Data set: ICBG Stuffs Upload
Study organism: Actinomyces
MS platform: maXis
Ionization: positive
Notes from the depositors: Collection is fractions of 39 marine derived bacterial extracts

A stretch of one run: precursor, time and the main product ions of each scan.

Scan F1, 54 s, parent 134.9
- ++++ >60%: 134.9 / 116.0 / 118.9 / 98.5 / 89.0
- +++ 25-60%: 120.9 / 62.1 / 107.0
- ++ 5-25%: 102.4 / 88.9

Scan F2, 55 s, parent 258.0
- ++++ >60%: 198.9 / 216.9
- +++ 25-60%: 234.9 / 176.9 / 203.9 / 186.9 / 238.9 / 199.4 / 181.3 / 196.9 / 158.2 / 236.0 / 191.9 / 230.9 / 81.8
- ++ 5-25%: 98.0 / 143.1 / 222.4

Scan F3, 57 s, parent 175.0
- ++++ >60%: 157.0
- +++ 25-60%: 138.9 / 175.0 / 85.4
- ++ 5-25%: 66.8 / 130.3 / 157.0 / 107.0 / 116.0 / 134.5 / 153.0 / 111.9 / 158.9 / 134.9 / 156.7 / 158.0 / 123.3 / 88.4

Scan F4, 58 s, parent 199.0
- ++++ >60%: 157.0 / 175.0
- +++ 25-60%: 177.0 / 121.0 / 158.0 / 141.0 / 141.0 / 120.7 / 164.0 / 85.6
- ++ 5-25%: 72.6 / 111.9 / 195.9 / 158.2 / 167.0 / 51.0 / 123.0 / 72.2

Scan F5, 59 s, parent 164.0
- ++++ >60%: 125.0 / 134.0 / 143.0 / 116.9 / 135.0 / 107.0 / 125.0 / 98.0 / 105.0
- +++ 25-60%: 90.0 / 126.0 / 99.0 / 134.9 / 164.0 / 153.0 / 139.7 / 93.3 / 125.5

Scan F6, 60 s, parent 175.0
- ++++ >60%: 157.0 / 139.0
- +++ 25-60%: 175.0 / 121.0
- ++ 5-25%: 125.0 / 159.0 / 64.9 / 132.0 / 134.9 / 153.0 / 58.1 / 134.0 / 98.5 / 135.9 / 126.0 / 158.0 / 158.0 / 59.3

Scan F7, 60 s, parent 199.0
- ++++ >60%: 175.0 / 139.0 / 159.0
- +++ 25-60%: 157.0 / 122.9 / 141.0 / 181.0 / 95.4 / 126.0 / 158.0 / 122.0 / 167.0 / 182.0 / 195.0 / 157.1
- ++ 5-25%: 103.5 / 121.0 / 177.0

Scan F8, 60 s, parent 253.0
- ++++ >60%: 198.9 / 235.0
- +++ 25-60%: 216.9 / 180.9 / 253.0
- ++ 5-25%: 212.9 / 74.5 / 229.9 / 208.9 / 199.9 / 239.9 / 157.0 / 230.9 / 139.0 / 236.9 / 156.0 / 46.3 / 175.0

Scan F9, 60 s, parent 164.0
- ++++ >60%: 134.0
- +++ 25-60%: 143.0 / 98.0 / 134.5
- ++ 5-25%: 107.0 / 125.0 / 116.5 / 134.9 / 135.0 / 116.0 / 135.0 / 120.9 / 164.0 / 116.9 / 146.7 / 127.9 / 157.0 / 139.0

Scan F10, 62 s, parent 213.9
- ++++ >60%: 134.0
- +++ 25-60%: 125.0 / 107.0 / 135.0 / 143.0
- ++ 5-25%: 125.5 / 123.0 / 143.5 / 116.0 / 98.0 / 136.9 / 201.9 / 126.1 / 139.0 / 97.9 / 199.9 / 99.0 / 145.0

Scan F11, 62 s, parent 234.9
- ++++ >60%: 198.9 / 235.0
- +++ 25-60%: 160.9 / 200.9 / 182.9 / 208.9 / 62.7 / 185.0 / 123.0 / 153.0 / 146.3 / 209.9 / 216.9 / 105.1 / 140.8 / 213.9 / 51.2 / 98.0

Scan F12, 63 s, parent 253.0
- ++++ >60%: 198.9 / 234.9
- +++ 25-60%: 216.9 / 253.0 / 237.0 / 228.4 / 235.9
- ++ 5-25%: 155.1 / 52.9 / 59.4 / 224.0 / 108.6 / 136.9 / 162.2 / 183.9 / 112.9 / 199.9 / 180.9

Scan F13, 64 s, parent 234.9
- ++++ >60%: 198.9 / 234.9
- +++ 25-60%: 200.9 / 216.9 / 193.9 / 57.9 / 178.9 / 226.9 / 112.9 / 132.9 / 134.6 / 155.1 / 232.9 / 180.9 / 203.9 / 64.0 / 168.9 / 208.9

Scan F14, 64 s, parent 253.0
- ++++ >60%: 235.0 / 198.9
- +++ 25-60%: 216.9 / 253.0 / 218.9 / 172.0 / 235.3 / 74.1 / 168.9 / 98.0 / 237.0 / 184.0
- ++ 5-25%: 64.7 / 192.9 / 203.7 / 205.9 / 46.3 / 200.9

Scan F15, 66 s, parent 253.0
- ++++ >60%: 235.0 / 198.9
- +++ 25-60%: 180.9 / 216.9 / 218.9 / 253.0
- ++ 5-25%: 104.7 / 222.4 / 183.9 / 233.9 / 231.9 / 119.8 / 172.9 / 211.9 / 130.1 / 224.8 / 168.2 / 236.9

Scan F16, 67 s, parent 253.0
- ++++ >60%: 234.9 / 198.9
- +++ 25-60%: 200.9 / 162.0 / 237.0
- ++ 5-25%: 253.0 / 176.9 / 216.9 / 158.9 / 239.9 / 163.4 / 212.9 / 67.9 / 167.9 / 218.9 / 165.0 / 134.9 / 156.0

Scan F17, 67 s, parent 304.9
- ++++ >60%: 245.9 / 263.9 / 209.9 / 281.9
- +++ 25-60%: 225.9 / 132.9 / 265.9 / 57.7 / 155.9 / 159.0 / 225.4 / 237.9 / 208.4 / 235.9 / 227.9 / 109.1 / 194.9 / 233.0

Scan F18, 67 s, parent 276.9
- ++++ >60%: 198.9 / 216.9 / 234.9 / 248.9
- +++ 25-60%: 199.0 / 253.9 / 126.7 / 95.1 / 213.1 / 189.0 / 217.4 / 212.9 / 51.6 / 58.1 / 64.2 / 52.8 / 139.0 / 168.9

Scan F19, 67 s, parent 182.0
- ++++ >60%: 125.0 / 107.0 / 143.0
- +++ 25-60%: 121.0 / 116.0 / 134.0 / 139.0 / 125.5 / 149.0 / 156.0 / 116.9 / 127.2 / 153.0 / 134.9 / 157.0 / 119.0 / 124.1
- ++ 5-25%: 135.0

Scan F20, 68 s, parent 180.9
- ++++ >60%: 153.0
- +++ 25-60%: 88.9 / 137.0 / 112.0 / 117.9 / 57.1 / 139.0 / 127.7 / 133.1 / 66.7 / 76.3 / 61.9 / 162.9 / 98.0 / 134.9 / 150.9 / 175.0
- + <5%: 134.4

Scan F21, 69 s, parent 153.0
- ++++ >60%: 116.9
- +++ 25-60%: 75.3 / 134.9 / 120.6 / 136.9 / 134.9 / 147.0
- ++ 5-25%: 153.0 / 109.6

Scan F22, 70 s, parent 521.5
- ++++ >60%: 442.5 / 312.9 / 330.5 / 283.0 / 248.9 / 268.9 / 343.8 / 442.6 / 437.8 / 297.0 / 371.8 / 418.3 / 481.2 / 342.9 / 319.9 / 440.0 / 255.0 / 348.5

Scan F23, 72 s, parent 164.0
- ++++ >60%: 116.0 / 134.0 / 125.0
- +++ 25-60%: 125.1 / 143.0 / 82.2 / 89.5 / 98.0 / 126.0 / 134.9 / 146.9 / 89.0 / 107.5 / 120.9 / 107.0 / 153.0 / 125.5 / 127.0

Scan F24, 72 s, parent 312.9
- ++++ >60%: 294.9 / 263.9
- +++ 25-60%: 276.9 / 286.9 / 263.9 / 312.9 / 97.6 / 230.9 / 95.2 / 196.9 / 295.9 / 213.0 / 258.9 / 286.9 / 206.9 / 298.5 / 140.0 / 190.0

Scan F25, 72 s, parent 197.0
- ++++ >60%: 175.0 / 157.0 / 176.0
- +++ 25-60%: 121.0 / 136.5 / 116.9 / 139.0 / 105.0 / 158.0 / 121.9 / 95.9 / 117.9 / 140.9 / 162.5 / 137.0 / 178.0 / 141.0 / 195.0

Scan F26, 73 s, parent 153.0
- ++++ >60%: 135.0 / 116.9
- +++ 25-60%: 47.1 / 80.0 / 117.0 / 153.0 / 128.0 / 125.0 / 57.5 / 66.5 / 116.8 / 134.9 / 66.1
- ++ 5-25%: 65.3

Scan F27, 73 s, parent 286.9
- ++++ >60%: 244.9
- +++ 25-60%: 234.9 / 228.9 / 219.9 / 237.9 / 198.2 / 194.9 / 143.9 / 245.9 / 258.9 / 145.1 / 187.0 / 212.9 / 246.9 / 257.9 / 211.0 / 264.9 / 222.4

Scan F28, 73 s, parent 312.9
- ++++ >60%: 294.9
- +++ 25-60%: 258.9 / 281.9 / 276.9 / 253.6 / 102.6 / 243.9 / 270.9 / 216.9 / 156.9 / 119.0 / 251.4 / 270.4 / 273.9 / 278.9 / 242.9 / 250.9 / 260.9

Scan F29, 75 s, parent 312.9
- ++++ >60%: 294.9
- +++ 25-60%: 275.4 / 276.9 / 225.9 / 88.0 / 258.9 / 244.9 / 97.0 / 312.9 / 153.0 / 247.9
- ++ 5-25%: 118.0 / 167.0 / 268.9 / 114.1 / 172.7 / 295.9 / 306.8

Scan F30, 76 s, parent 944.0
- ++++ >60%: 944.0
- +++ 25-60%: 754.0 / 878.1 / 671.7 / 480.5
- ++ 5-25%: 693.2 / 944.1 / 495.0 / 483.6
- + <5%: 747.8

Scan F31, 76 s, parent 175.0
- ++++ >60%: 157.0 / 139.0
- +++ 25-60%: 175.0 / 159.0 / 122.9
- ++ 5-25%: 120.3 / 130.0 / 155.0 / 143.0 / 116.0 / 160.0 / 69.8 / 129.1 / 117.0 / 116.9 / 50.0 / 81.2 / 92.8

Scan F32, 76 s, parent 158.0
- ++++ >60%: 134.0 / 134.9 / 98.0 / 46.6 / 118.5 / 135.5 / 134.5 / 107.0
- +++ 25-60%: 116.5 / 116.0 / 98.5 / 153.0 / 143.0 / 107.0 / 116.9 / 125.5 / 143.5 / 78.6

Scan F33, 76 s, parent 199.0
- ++++ >60%: 175.0 / 141.0
- +++ 25-60%: 157.0 / 121.0 / 139.0 / 177.0
- ++ 5-25%: 58.5 / 105.5 / 153.0 / 162.9 / 179.0 / 106.0 / 194.9 / 152.9 / 122.9 / 175.0 / 46.5 / 159.0

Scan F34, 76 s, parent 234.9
- ++++ >60%: 216.9 / 198.9 / 200.9
- +++ 25-60%: 53.0 / 193.5 / 143.0 / 164.9 / 134.0 / 132.9 / 208.9 / 224.4 / 205.9 / 213.9 / 201.9 / 124.1 / 196.9 / 218.9 / 196.9

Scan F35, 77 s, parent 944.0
- ++++ >60%: 944.0
- +++ 25-60%: 791.2 / 866.7 / 897.4 / 749.6 / 944.1
- ++ 5-25%: 96.9 / 45.1 / 747.6 / 482.5 / 748.0 / 62.6 / 790.0 / 79.8 / 927.6 / 925.9 / 816.6 / 747.5

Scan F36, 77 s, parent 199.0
- ++++ >60%: 157.0
- +++ 25-60%: 139.0 / 177.0 / 175.0 / 159.0
- ++ 5-25%: 47.1 / 194.0 / 121.0 / 70.8 / 93.6 / 136.5 / 157.0 / 69.1 / 193.0 / 158.0 / 196.0 / 85.0 / 51.5

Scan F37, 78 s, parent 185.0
- ++++ >60%: 125.0 / 135.0 / 116.0 / 134.0 / 107.0
- +++ 25-60%: 89.0 / 134.5 / 99.7 / 143.0 / 127.0 / 175.0 / 185.0 / 105.0 / 89.5 / 121.0 / 98.0 / 164.0 / 171.0

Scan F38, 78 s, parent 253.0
- ++++ >60%: 198.9 / 235.0
- +++ 25-60%: 216.9 / 115.6
- ++ 5-25%: 199.9 / 74.3 / 153.0 / 163.9 / 176.0 / 253.0 / 118.9 / 144.1 / 51.2 / 168.9 / 191.9 / 214.9 / 236.9 / 183.9

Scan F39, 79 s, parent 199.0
- ++++ >60%: 175.0
- +++ 25-60%: 139.0 / 157.0 / 177.0 / 122.9 / 157.0
- ++ 5-25%: 135.9 / 157.0 / 112.4 / 140.2 / 117.9 / 159.0 / 141.0 / 158.0 / 121.0 / 140.0 / 122.0 / 86.0

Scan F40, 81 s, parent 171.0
- ++++ >60%: 157.0 / 116.9 / 120.9
- +++ 25-60%: 143.5 / 134.9 / 136.9 / 143.0 / 107.0 / 116.0 / 103.0 / 111.0 / 171.0 / 98.0 / 152.9 / 165.6 / 164.0 / 56.3 / 109.5

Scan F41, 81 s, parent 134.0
- ++++ >60%: 53.8 / 89.0 / 123.0 / 116.9 / 134.0 / 98.0 / 70.6 / 98.0 / 108.6 / 120.9 / 125.0
- ++ 5-25%: 125.0

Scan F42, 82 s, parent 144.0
- ++++ >60%: 98.0
- +++ 25-60%: 107.0 / 134.0 / 139.0 / 55.9 / 116.0 / 65.5 / 88.9 / 121.9 / 134.9
- ++ 5-25%: 125.0 / 125.0 / 125.1

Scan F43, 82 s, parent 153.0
- ++++ >60%: 134.0
- +++ 25-60%: 134.9 / 116.9 / 153.0 / 46.0 / 79.2 / 143.0 / 82.6 / 84.1

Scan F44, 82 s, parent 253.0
- ++++ >60%: 234.9 / 198.9 / 216.9
- ++ 5-25%: 236.0 / 149.5 / 74.3 / 183.9 / 208.9 / 83.0 / 229.9 / 82.2 / 199.0 / 217.4 / 218.9 / 156.9 / 171.7 / 173.0 / 200.9

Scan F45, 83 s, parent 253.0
- ++++ >60%: 234.9
- +++ 25-60%: 198.9 / 218.9
- ++ 5-25%: 252.9 / 236.9 / 235.9 / 134.9 / 158.9 / 182.0 / 200.9 / 180.9 / 78.6 / 62.1 / 236.0 / 217.9 / 181.9 / 195.1 / 210.9

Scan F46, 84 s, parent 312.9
- ++++ >60%: 294.9
- +++ 25-60%: 258.9 / 276.9 / 218.9 / 237.9 / 269.9
- ++ 5-25%: 220.0 / 274.9 / 300.9 / 237.9 / 312.9 / 296.9 / 156.9 / 126.8 / 260.9 / 157.9 / 270.4 / 90.7

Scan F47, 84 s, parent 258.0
- ++++ >60%: 198.9 / 200.9 / 216.9 / 199.4 / 171.1 / 234.9
- +++ 25-60%: 209.9 / 199.9 / 212.9 / 194.9 / 134.1 / 236.9 / 167.9 / 183.9 / 190.9 / 218.9 / 216.9 / 220.9

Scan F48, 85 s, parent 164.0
- ++++ >60%: 134.0 / 116.0 / 143.0 / 144.0 / 107.0 / 136.9
- +++ 25-60%: 89.0 / 116.9 / 125.0 / 139.0 / 72.4 / 98.0 / 117.0 / 106.9 / 153.0 / 134.9 / 135.9 / 98.0

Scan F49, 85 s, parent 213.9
- ++++ >60%: 125.0
- +++ 25-60%: 98.0 / 143.0 / 116.5 / 116.9 / 99.0
- ++ 5-25%: 89.0 / 129.0 / 107.5 / 117.0 / 173.5 / 116.0 / 98.5 / 160.9 / 185.0 / 90.1 / 107.0 / 125.5

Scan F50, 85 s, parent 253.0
- ++++ >60%: 235.0 / 216.9
- +++ 25-60%: 198.9 / 235.9
- ++ 5-25%: 180.9 / 253.0 / 229.8 / 162.0 / 208.9 / 200.9 / 235.0 / 204.9 / 163.9 / 194.9 / 199.9 / 84.3 / 236.9 / 127.0

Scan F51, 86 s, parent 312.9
- ++++ >60%: 276.9 / 258.9
- +++ 25-60%: 294.9 / 312.9 / 296.9 / 216.9 / 286.9 / 308.4 / 226.4 / 226.8 / 214.9 / 269.9 / 82.1 / 211.1 / 225.9 / 259.9 / 267.4 / 277.9

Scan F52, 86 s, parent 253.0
- ++++ >60%: 235.0 / 198.9
- +++ 25-60%: 216.9
- ++ 5-25%: 180.9 / 218.9 / 200.9 / 253.0 / 236.9 / 139.0 / 234.0 / 135.0 / 175.0 / 157.1 / 135.3 / 121.0 / 191.3 / 136.4 / 217.9

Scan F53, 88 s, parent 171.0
- ++++ >60%: 116.9 / 134.9
- +++ 25-60%: 153.0 / 116.0 / 134.0 / 98.0 / 107.0 / 117.0 / 169.0
- ++ 5-25%: 48.0 / 130.0 / 105.5 / 171.0 / 125.0 / 77.1 / 118.0

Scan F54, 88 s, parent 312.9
- ++++ >60%: 276.9 / 294.9 / 258.9 / 260.9 / 296.9 / 295.9
- +++ 25-60%: 157.8 / 207.9 / 292.4 / 312.9 / 209.9 / 259.9 / 260.9 / 237.4 / 278.9 / 114.0 / 280.8 / 112.9

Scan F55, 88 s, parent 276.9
- ++++ >60%: 198.9 / 235.9 / 194.9 / 242.9
- +++ 25-60%: 116.9 / 234.9 / 73.7 / 127.0 / 71.7 / 165.1 / 134.9 / 165.9 / 253.9 / 232.9 / 219.9 / 195.0 / 201.9 / 199.0

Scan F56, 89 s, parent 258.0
- ++++ >60%: 198.9 / 216.9 / 198.9 / 134.0 / 252.9 / 125.5 / 180.0
- +++ 25-60%: 97.1 / 188.9 / 88.0 / 125.0 / 217.9 / 255.0 / 175.0 / 208.9 / 107.6 / 133.1 / 235.9

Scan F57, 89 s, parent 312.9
- ++++ >60%: 294.9 / 300.9
- +++ 25-60%: 312.9 / 272.9 / 220.9 / 252.9 / 297.0 / 268.9 / 223.9 / 278.9 / 258.9 / 246.1 / 260.9 / 239.4 / 250.9 / 200.4 / 277.9 / 278.9

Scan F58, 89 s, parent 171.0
- ++++ >60%: 134.9
- +++ 25-60%: 116.9 / 134.0 / 153.0 / 100.0 / 52.3 / 127.0 / 125.0 / 138.9 / 112.0 / 113.8 / 129.3 / 131.0 / 171.0 / 108.0

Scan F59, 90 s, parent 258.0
- ++++ >60%: 234.9 / 198.9
- +++ 25-60%: 183.9 / 51.0 / 140.9 / 176.9 / 253.0 / 199.9 / 63.0 / 143.0 / 216.9 / 80.8 / 200.9 / 218.9 / 238.0 / 181.7 / 254.9 / 237.0

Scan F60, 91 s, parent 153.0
- ++++ >60%: 116.9
- +++ 25-60%: 96.0 / 134.9 / 106.8 / 63.8 / 136.9 / 115.0 / 138.9 / 153.0
- + <5%: 122.2

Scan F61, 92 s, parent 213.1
- ++++ >60%: 125.0
- +++ 25-60%: 134.0 / 116.0 / 143.0 / 194.9 / 173.5 / 116.9 / 107.0
- ++ 5-25%: 118.9 / 181.5 / 146.0 / 139.0 / 98.0 / 136.9 / 140.9 / 145.0 / 89.9 / 135.0

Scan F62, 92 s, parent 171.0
- ++++ >60%: 125.0 / 116.9 / 134.9 / 143.0
- +++ 25-60%: 155.0 / 98.0 / 116.5 / 134.0 / 153.0 / 66.8 / 111.0 / 117.0 / 134.3 / 50.1 / 139.5 / 154.0
- ++ 5-25%: 117.0 / 171.0

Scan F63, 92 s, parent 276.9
- ++++ >60%: 248.9 / 234.9 / 198.9 / 217.9 / 181.0 / 219.0 / 199.0
- +++ 25-60%: 136.0 / 229.9 / 153.0 / 183.9 / 134.9 / 162.9 / 267.4 / 138.2 / 195.1 / 260.9 / 125.9

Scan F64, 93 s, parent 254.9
- ++++ >60%: 235.0
- +++ 25-60%: 198.9 / 216.9
- ++ 5-25%: 236.0 / 92.0 / 203.9 / 180.9 / 236.9 / 200.0 / 46.8 / 147.0 / 186.9 / 206.9 / 49.7 / 144.1 / 150.9 / 127.7 / 165.0

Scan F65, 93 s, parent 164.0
- ++++ >60%: 125.0 / 134.0
- +++ 25-60%: 118.9 / 98.0 / 143.0 / 103.5 / 51.8 / 120.9 / 135.0 / 99.0 / 146.0 / 107.5 / 134.5 / 116.0 / 125.1 / 163.9 / 143.5 / 136.0

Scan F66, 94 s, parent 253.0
- ++++ >60%: 235.0 / 198.9
- +++ 25-60%: 180.9 / 199.9 / 253.0 / 236.0 / 194.9 / 216.9 / 241.5
- ++ 5-25%: 221.9 / 121.5 / 177.0 / 199.0 / 208.9 / 183.9 / 240.9 / 138.5 / 219.0

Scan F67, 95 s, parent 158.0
- ++++ >60%: 116.0 / 116.9 / 89.0
- +++ 25-60%: 125.0 / 126.0 / 134.0 / 90.5 / 135.0 / 107.0 / 125.5 / 89.5 / 124.2 / 138.0 / 107.5 / 123.0 / 119.0 / 98.0 / 108.0

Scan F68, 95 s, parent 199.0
- ++++ >60%: 139.0 / 159.0
- +++ 25-60%: 157.0 / 141.0 / 175.0
- ++ 5-25%: 120.9 / 136.9 / 94.3 / 104.9 / 162.0 / 164.0 / 109.1 / 116.0 / 160.0 / 134.1 / 196.0 / 140.0 / 151.0

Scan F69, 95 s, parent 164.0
- ++++ >60%: 125.0 / 107.0
- +++ 25-60%: 61.7 / 98.0 / 135.0 / 132.0 / 157.0 / 127.0 / 155.0 / 132.0 / 138.9 / 134.0 / 143.0 / 82.5 / 137.4 / 136.0 / 134.5 / 88.0

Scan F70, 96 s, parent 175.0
- ++++ >60%: 175.0 / 157.0
- +++ 25-60%: 125.0 / 107.0 / 139.0 / 122.9 / 134.0 / 65.4 / 155.0 / 116.9 / 112.8
- ++ 5-25%: 118.9 / 157.0 / 156.0 / 120.9 / 141.0 / 82.1 / 112.1

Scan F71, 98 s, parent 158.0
- ++++ >60%: 143.0 / 107.0 / 89.0
- +++ 25-60%: 116.9 / 134.0 / 125.0 / 135.0 / 109.0 / 116.0 / 107.5
- ++ 5-25%: 135.7 / 134.9 / 98.5 / 97.0 / 155.0 / 98.0 / 89.3 / 124.2

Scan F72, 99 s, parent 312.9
- ++++ >60%: 294.9 / 276.9
- +++ 25-60%: 258.9 / 260.9 / 66.1 / 176.4 / 260.9 / 286.9 / 242.9 / 269.4 / 162.9 / 120.6 / 158.0 / 254.9 / 296.9 / 312.9 / 224.9 / 259.9

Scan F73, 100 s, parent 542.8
- ++++ >60%: 392.8 / 499.0
- +++ 25-60%: 176.0 / 339.5 / 368.5 / 215.8 / 224.9 / 428.9 / 376.8 / 450.8 / 368.9 / 263.5 / 288.0 / 441.3 / 312.5 / 350.8 / 464.8 / 415.0

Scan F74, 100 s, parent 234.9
- ++++ >60%: 234.9 / 198.9 / 216.9 / 180.9
- +++ 25-60%: 200.9 / 160.9 / 56.5 / 186.9 / 200.5 / 120.3 / 128.8 / 181.9 / 203.9 / 64.3 / 201.9 / 230.9 / 98.0 / 223.9
